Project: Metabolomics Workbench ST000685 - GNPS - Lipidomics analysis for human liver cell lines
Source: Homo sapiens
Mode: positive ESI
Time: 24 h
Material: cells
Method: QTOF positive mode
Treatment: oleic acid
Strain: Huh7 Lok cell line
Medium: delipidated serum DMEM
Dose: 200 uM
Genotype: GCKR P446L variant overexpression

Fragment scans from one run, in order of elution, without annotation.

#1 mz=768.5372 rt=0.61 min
s (>40%) | 376.2592 393.2856
m (10-40%) | 768.5356 751.5098

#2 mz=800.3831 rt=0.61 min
s (>40%) | 414.2140
m (10-40%) | 376.2564
w (<10%) | 800.3878

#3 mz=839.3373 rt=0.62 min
s (>40%) | 453.1662 464.3656 463.3629
m (10-40%) | 425.1347 839.3405
w (<10%) | 88.1132 414.2079

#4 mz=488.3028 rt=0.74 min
s (>40%) | 488.3053
m (10-40%) | 102.1278 74.0976
w (<10%) | 461.4129 471.1690 331.1245 471.1998 387.1917 471.2396 300.2776 443.2130 231.0783 88.1110 119.0843

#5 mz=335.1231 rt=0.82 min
s (>40%) | 335.1255
m (10-40%) | 243.2505 287.2763 317.2102
w (<10%) | 242.2466 149.0600 88.0756 256.9649 317.2885 252.9172 289.2080 121.0282 133.1028 317.3168

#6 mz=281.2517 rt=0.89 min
s (>40%) | 151.0277 150.0258 149.0221
m (10-40%) | 207.0921
w (<10%) | 113.0697 122.0311 263.2368 221.1169 180.9789 69.0470 107.0850 121.0272 123.0339 55.0573

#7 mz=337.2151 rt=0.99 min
s (>40%) | 337.2116
m (10-40%) | 59.0627 216.9476 234.9568 96.9218 277.1745
w (<10%) | 320.2447 305.2420 279.0950 277.0029 256.9624 207.1013 319.2920 274.9760

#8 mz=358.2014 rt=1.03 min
s (>40%) | 256.9630 341.0930
m (10-40%) | 358.2001 274.9753 313.1412
w (<10%) | 149.0229 292.9877 98.9750 263.2339 154.9370 341.2646 285.2405 309.2096 298.9538

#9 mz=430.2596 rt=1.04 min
s (>40%) | 88.1122 430.2549
m (10-40%) | 311.2926
w (<10%) | 381.2635 335.2545 413.2189 395.3216 413.2462 225.1947

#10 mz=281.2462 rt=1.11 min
s (>40%) | 151.0272 150.0253 149.0225
m (10-40%) | 207.0890
w (<10%) | 57.0712 263.2332 206.0882 123.0325 225.1038 93.0717 180.9805 122.0318 169.0379 123.1195

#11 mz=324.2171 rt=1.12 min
s (>40%) | 324.2185 149.0225 205.0838 279.1580
m (10-40%) | 223.1125
w (<10%) | 87.0455 57.0713

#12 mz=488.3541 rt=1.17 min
s (>40%) | 488.3580 471.3294
m (10-40%) | 359.2064
w (<10%) | 277.2163 133.0891 233.1929 177.1103 121.0647 165.0899 209.1190 315.1798 428.1906 57.0724 359.2321
